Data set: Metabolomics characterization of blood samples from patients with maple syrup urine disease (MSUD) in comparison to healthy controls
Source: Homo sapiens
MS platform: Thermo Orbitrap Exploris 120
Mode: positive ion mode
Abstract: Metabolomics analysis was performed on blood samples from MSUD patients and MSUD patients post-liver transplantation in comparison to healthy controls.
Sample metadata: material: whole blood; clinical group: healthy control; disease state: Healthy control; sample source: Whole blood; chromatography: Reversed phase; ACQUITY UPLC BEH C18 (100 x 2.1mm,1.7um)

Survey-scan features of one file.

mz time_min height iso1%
208.0638 0.97 1.7e5 -
177.0692 0.97 1.6e5 -
98.5122 0.98 8.6e5 -
170.0653 0.98 2.8e5 20
233.1132 0.98 1.3e5 -
193.0680 0.98 8.3e5 16
100.0114 0.98 1.9e5 -
99.5124 0.98 1.6e6 -
385.1289 0.98 3.2e5 18
89.5068 0.98 2.2e5 -
424.1021 0.99 6.7e5 16
206.0482 0.99 4.0e5 -
166.0261 0.99 1.8e5 19
172.9564 0.99 1.1e5 -
331.0451 0.99 2.7e5 -
219.1339 0.99 2.2e5 -
347.0121 1.00 2.4e5 -
247.0925 1.00 1.6e5 -
166.0723 1.00 1.1e5 -
266.9666 1.00 1.6e6 -
113.0348 1.00 4.2e5 -
293.0893 1.00 3.9e5 -
245.0769 1.00 2.4e5 -
315.0702 1.00 1.4e5 -
98.5122 1.01 8.9e5 -
99.5313 1.01 6.6e5 -
100.5102 1.02 6.0e5 -
175.0313 1.02 4.8e5 15
111.0204 1.02 3.4e5 -
100.0759 1.02 2.4e5 -
181.0529 1.02 1.6e5 -
82.5371 1.02 9.1e5 -
136.0758 1.02 1.5e6 -
213.1233 1.02 4.2e5 -
125.9864 1.03 4.1e5 -
448.0406 1.03 2.2e5 -
158.9614 1.03 1.3e6 -
236.9302 1.03 8.6e5 -
527.0836 1.03 2.7e5 -
118.1228 1.03 2.3e5 -
204.0631 1.03 2.1e5 -
202.1186 1.03 1.8e5 -
361.2222 1.03 1.2e5 -
158.0373 1.03 1.0e5 -
360.9046 1.03 1.0e5 -
123.0442 1.04 6.8e5 -
87.0041 1.04 1.1e5 -
477.8324 1.04 1.0e5 -
235.9325 1.04 1.0e5 -
147.0441 1.04 1.1e6 13
81.5206 1.04 4.4e5 -
119.0493 1.04 3.8e5 -
530.1284 1.04 1.2e5 -
363.1552 1.04 1.2e5 -
331.0538 1.05 1.4e6 13
200.1282 1.05 6.6e5 -
958.1621 1.05 3.9e5 -
92.5224 1.05 1.2e5 -
671.0752 1.05 1.2e5 -
125.9864 1.05 5.5e5 -
635.1421 1.05 4.7e5 35
298.0780 1.05 2.9e5 -
334.5440 1.05 1.8e5 -
306.0765 1.05 1.4e5 -
177.0326 1.05 1.3e5 -
502.4816 1.05 1.2e5 -
204.0890 1.05 1.1e5 -
587.0371 1.06 5.9e5 44
309.0785 1.06 5.1e5 -
440.0629 1.06 3.8e5 -
317.0841 1.06 3.2e5 -
187.6235 1.06 2.3e5 -
338.0401 1.06 1.2e5 -
359.0072 1.06 1.2e5 -
338.6426 1.06 1.1e5 -
615.1672 1.06 1.1e6 -
919.2356 1.06 9.6e5 105
147.0441 1.06 8.8e5 15
68.2407 1.06 7.7e5 -
339.0562 1.06 7.0e5 -
205.1183 1.06 5.2e5 -
308.0695 1.06 4.3e5 -
879.1195 1.06 3.1e5 -
584.3070 1.06 2.8e5 -
329.1595 1.06 2.8e5 -
299.0720 1.06 2.8e5 -
309.5851 1.06 2.7e5 -
374.2397 1.06 2.6e5 -
351.5276 1.06 2.1e5 -
77.0207 1.06 2.0e5 -
905.2505 1.06 1.7e5 -
364.1172 1.06 1.5e5 -
670.0801 1.06 1.5e5 -
472.1024 1.06 1.4e5 -
508.1962 1.06 1.4e5 -
79.5195 1.06 1.1e5 -
333.0520 1.06 1.1e5 -
307.5932 1.07 5.1e5 -
319.0623 1.07 3.6e5 -
76.7704 1.07 3.3e5 -
711.1271 1.07 2.9e5 37
153.2909 1.07 2.3e5 -
101.5089 1.07 2.3e5 -
71.0291 1.07 2.2e5 -
191.0485 1.07 2.0e5 -
276.5650 1.07 2.0e5 -
538.1276 1.07 3.4e5 -
666.0713 1.07 2.6e5 -
492.9747 1.07 2.6e5 -
151.0353 1.07 2.1e5 -
83.5359 1.07 1.7e5 -
100.0141 1.07 1.5e5 -
588.0385 1.07 1.4e5 -
625.6399 1.07 1.4e5 -
309.0937 1.07 1.3e5 -
195.9935 1.07 1.3e5 -
231.0436 1.07 1.1e5 -
479.5843 1.07 1.2e6 58
632.1328 1.07 6.5e5 54
326.5583 1.07 6.2e5 -
269.5672 1.07 4.8e5 -
84.0439 1.07 4.7e5 -
242.5619 1.07 4.6e5 -
331.5414 1.07 4.4e5 38
651.1062 1.07 4.4e5 -
318.0675 1.07 4.3e5 -
76.8963 1.07 4.3e5 -
249.0540 1.07 3.3e5 -
68.3510 1.07 2.9e5 -
143.9968 1.07 2.8e5 -
108.5177 1.07 2.7e5 -
102.0341 1.07 2.1e5 -
667.0784 1.07 2.1e5 -
669.0794 1.07 2.0e5 -
316.0774 1.07 1.9e5 -
235.0209 1.07 1.7e5 -
333.5449 1.07 1.5e5 -
296.1054 1.07 1.4e5 -
179.0485 1.07 1.4e5 -
84.0450 1.07 1.3e5 -
322.0770 1.08 1.5e6 18
130.0499 1.08 1.3e6 -
335.0431 1.08 8.8e5 35
311.5436 1.08 5.0e5 32
355.0739 1.08 3.4e5 -
307.5653 1.08 2.6e5 -
73.2748 1.08 1.7e5 -
959.1646 1.08 1.7e5 -
381.0896 1.08 1.7e5 -
947.1944 1.08 1.6e5 -
167.0128 1.08 1.5e5 -
275.5673 1.08 1.3e6 26
298.5699 1.08 9.1e5 -
920.7365 1.08 2.7e5 -
327.0544 1.08 2.6e5 -
625.1389 1.08 2.2e5 -
102.0553 1.08 1.7e5 -
299.5684 1.08 1.4e5 -
171.9930 1.08 1.2e5 -
167.1542 1.08 1.0e5 -
352.0806 1.09 5.8e5 -
333.5390 1.09 3.9e5 -
467.0203 1.09 1.6e5 -
938.2092 1.09 1.5e5 -
639.6152 1.09 4.5e5 78
309.5801 1.09 3.5e5 -
319.0623 1.09 3.5e5 -
303.0314 1.09 2.1e5 -
480.5849 1.09 2.0e5 -
547.0543 1.09 1.9e5 -
131.0534 1.09 1.7e5 -
187.6235 1.09 1.4e5 -
245.0590 1.09 1.3e5 -
636.1441 1.09 1.3e5 -
921.2369 1.09 1.3e5 -
333.0523 1.10 1.6e5 -
172.9773 1.10 2.6e5 -
184.9855 1.11 9.4e5 -
334.0430 1.11 7.2e5 -
181.0260 1.11 5.8e5 -
478.5868 1.11 1.7e5 -
501.9801 1.11 1.6e5 -
73.2748 1.11 1.5e5 -
153.2908 1.11 1.5e5 -
670.0795 1.11 1.3e5 -
880.1222 1.11 1.3e5 -
334.5439 1.11 1.2e5 -
150.0142 1.11 1.1e5 -
79.5196 1.11 1.1e5 -
307.5959 1.11 6.7e5 -
362.0999 1.11 3.1e5 -
498.5578 1.11 2.2e5 -
182.0864 1.11 1.8e5 -
307.1259 1.11 1.7e5 -
397.0923 1.11 1.3e5 -
312.0455 1.11 1.2e5 -
195.9934 1.11 1.1e5 -
130.0499 1.11 1.0e6 -
248.1493 1.11 5.4e5 -
336.0406 1.11 4.3e5 22
466.5187 1.11 3.7e5 -
198.0526 1.11 2.1e5 -
315.0917 1.11 1.4e5 -
425.2146 1.11 1.3e5 -
132.0769 1.11 1.0e5 -
226.0839 1.12 4.1e5 -
158.0029 1.12 2.5e5 -
143.9590 1.12 2.5e5 -
83.0376 1.12 1.4e5 -
527.0836 1.12 1.1e5 -
221.0921 1.12 1.9e5 -
73.5319 1.12 1.5e5 -
99.5124 1.13 1.3e6 -
171.1492 1.13 2.6e5 -
110.5417 1.13 1.1e5 -
256.2636 1.13 1.1e5 -
293.0876 1.13 3.3e5 -
247.1288 1.13 2.4e5 -
91.0276 1.13 1.9e5 -
613.1266 1.13 1.7e5 -
169.0971 1.14 3.9e5 -
307.5963 1.14 3.8e5 -
260.1605 1.14 2.1e5 -
499.0594 1.14 1.1e5 -
232.1292 1.15 1.6e5 -
182.9851 1.15 4.2e5 -
269.1609 1.15 3.2e5 -
307.0546 1.15 1.5e5 -
171.9930 1.15 1.2e5 -
350.1151 1.16 2.7e5 -
307.5993 1.16 1.8e5 -
282.2791 1.16 1.3e5 -
347.0175 1.16 1.1e5 -
315.0903 1.16 1.3e5 -
154.9669 1.16 1.2e5 -
359.0073 1.16 1.1e5 -
359.1068 1.16 6.4e5 29
293.0876 1.17 3.8e5 -
114.0735 1.17 2.5e5 -
235.9324 1.17 1.4e5 -
141.9586 1.19 7.1e5 -
380.1123 1.19 2.2e5 -
233.1496 1.19 1.8e5 -
74.0600 1.19 1.1e5 -
307.0740 1.20 8.9e5 -
615.1673 1.20 2.0e5 -
315.0677 1.20 1.8e5 -
283.2631 1.20 1.5e5 -
255.2318 1.20 1.4e5 -
142.9912 1.20 1.1e5 -
128.0708 1.20 1.3e5 -
70.0125 1.21 6.3e5 -
315.0919 1.21 1.3e5 -
88.0758 1.21 1.1e5 -
155.0815 1.21 2.8e5 -
171.1128 1.22 4.8e5 13
335.5430 1.22 1.5e5 -
69.0698 1.22 2.1e5 -
189.0070 1.22 1.4e5 -
207.0176 1.22 1.3e5 -
114.0551 1.22 1.2e5 -
141.9586 1.23 7.3e5 -
90.0551 1.23 1.9e5 -
205.0641 1.23 1.8e5 -
204.0890 1.23 1.3e5 -
244.9982 1.23 1.1e5 -
87.0442 1.24 2.4e5 -
221.9821 1.24 1.5e5 -
199.9882 1.24 1.4e5 -
203.9716 1.24 1.2e5 -
249.6316 1.24 1.2e5 -
398.0612 1.24 1.1e5 -
534.3276 1.24 2.0e5 33
262.0381 1.25 1.4e5 -
477.1041 1.26 1.7e5 -
148.9771 1.26 2.1e5 -
73.2748 1.26 1.1e5 -
279.0644 1.27 1.1e5 -
174.0219 1.28 1.4e5 -
293.0840 1.28 1.3e5 -
175.1077 1.28 1.1e5 -
184.9855 1.29 9.9e5 -
186.9562 1.29 6.0e5 -
101.0963 1.29 3.5e5 -
219.1339 1.29 1.7e5 -
84.9598 1.30 1.2e5 -
162.9674 1.30 2.4e5 -
293.0882 1.30 3.5e5 -
322.1066 1.30 2.3e5 -
73.2748 1.30 1.0e5 -
184.9855 1.31 9.6e5 -
88.0232 1.31 6.8e5 -
135.9454 1.31 2.2e5 -
344.1016 1.31 1.3e5 -
145.9545 1.31 1.1e5 -
247.1288 1.31 2.2e5 -
366.1329 1.32 2.5e5 -
315.0678 1.32 1.2e5 -
84.0809 1.34 9.0e5 -
343.2114 1.34 4.2e5 -
99.5124 1.34 8.6e5 -
70.0125 1.34 6.9e5 -
184.9855 1.35 1.1e6 -
130.9666 1.35 1.8e5 -
141.9586 1.35 7.6e5 -
293.0890 1.35 2.3e5 -
130.0323 1.35 1.2e5 -
223.0636 1.36 3.5e5 -
186.9562 1.38 7.4e5 -
148.9771 1.38 1.9e5 -
477.1042 1.38 3.2e5 30
398.0611 1.39 2.5e5 -
309.0838 1.39 1.1e5 -
329.0963 1.39 1.1e5 -
128.0194 1.39 2.7e5 -
534.3275 1.41 2.9e5 31
223.9884 1.41 3.5e5 -
477.8322 1.41 1.2e5 -
148.9771 1.42 2.5e5 -
184.9855 1.42 1.0e6 -
388.1096 1.44 1.3e6 34
162.9674 1.44 2.4e5 -
308.0908 1.44 1.1e5 -
143.9590 1.44 2.8e5 -
141.9586 1.45 8.6e5 -
70.0125 1.45 5.8e5 -
159.9692 1.45 5.0e5 -
379.1043 1.45 1.2e5 -
184.9855 1.45 1.0e6 -
70.0125 1.47 5.3e5 -
454.8162 1.47 2.6e5 -
184.9855 1.48 1.1e6 -
349.0176 1.49 4.1e5 7
293.0893 1.49 4.3e5 -
163.9650 1.49 1.7e5 -
367.9914 1.49 1.7e5 -
315.0698 1.49 1.6e5 -
307.0737 1.49 1.2e5 -
186.9562 1.50 8.6e5 -
161.9696 1.50 4.3e5 -
132.1054 1.50 1.7e5 -
118.9428 1.50 1.1e5 -
288.9486 1.51 1.7e5 -
293.1064 1.52 3.5e5 11
166.0260 1.52 2.0e5 -
293.1119 1.52 1.9e5 21
351.0129 1.52 1.5e5 -
186.9810 1.52 4.7e5 -
232.9801 1.52 1.8e5 -
73.2748 1.52 1.6e5 -
315.0679 1.52 1.6e5 -
293.0869 1.52 4.1e5 -
638.1004 1.52 1.9e5 -
344.0140 1.52 1.8e5 -
337.8886 1.52 1.4e5 -
526.9539 1.53 1.9e5 -
268.1042 1.53 1.3e5 -
428.0367 1.54 1.4e6 11
184.9855 1.54 1.0e6 -
560.0791 1.54 1.8e5 -
247.0925 1.54 1.4e5 -
136.0619 1.54 1.1e5 -
163.9402 1.54 3.3e5 -
448.2906 1.55 3.5e5 -
84.0445 1.55 1.3e5 -
135.9454 1.55 4.1e5 -
482.8110 1.55 3.9e5 11
153.0659 1.55 3.8e5 -
185.9834 1.55 2.4e5 -
114.9717 1.55 2.4e5 -
204.9668 1.55 2.0e5 -
156.9660 1.55 1.4e5 -
611.9689 1.55 1.2e5 -
186.9562 1.56 1.3e6 6
606.9203 1.56 8.7e5 -
176.9719 1.56 6.9e5 -
365.8834 1.56 5.0e5 -
200.9723 1.56 4.8e5 -
153.9559 1.56 2.0e5 -
181.9508 1.56 2.0e5 -
578.9254 1.56 1.3e5 -
361.2222 1.56 1.3e5 -
372.5448 1.56 1.2e6 -
373.0466 1.56 2.0e5 -
269.0880 1.57 1.6e6 -
216.6263 1.57 1.3e6 -
391.2273 1.57 1.1e6 62
297.1683 1.57 9.2e5 -
365.2109 1.57 8.8e5 -
371.6430 1.57 8.4e5 -
314.0910 1.57 7.9e5 -
371.6043 1.57 6.9e5 -
288.0649 1.57 6.6e5 -
323.0694 1.57 6.1e5 -
348.1098 1.57 5.2e5 -
188.6146 1.57 4.4e5 -
271.0924 1.57 3.2e5 -
390.6122 1.57 3.0e5 -
184.0968 1.57 2.6e5 -
354.0523 1.57 2.2e5 -
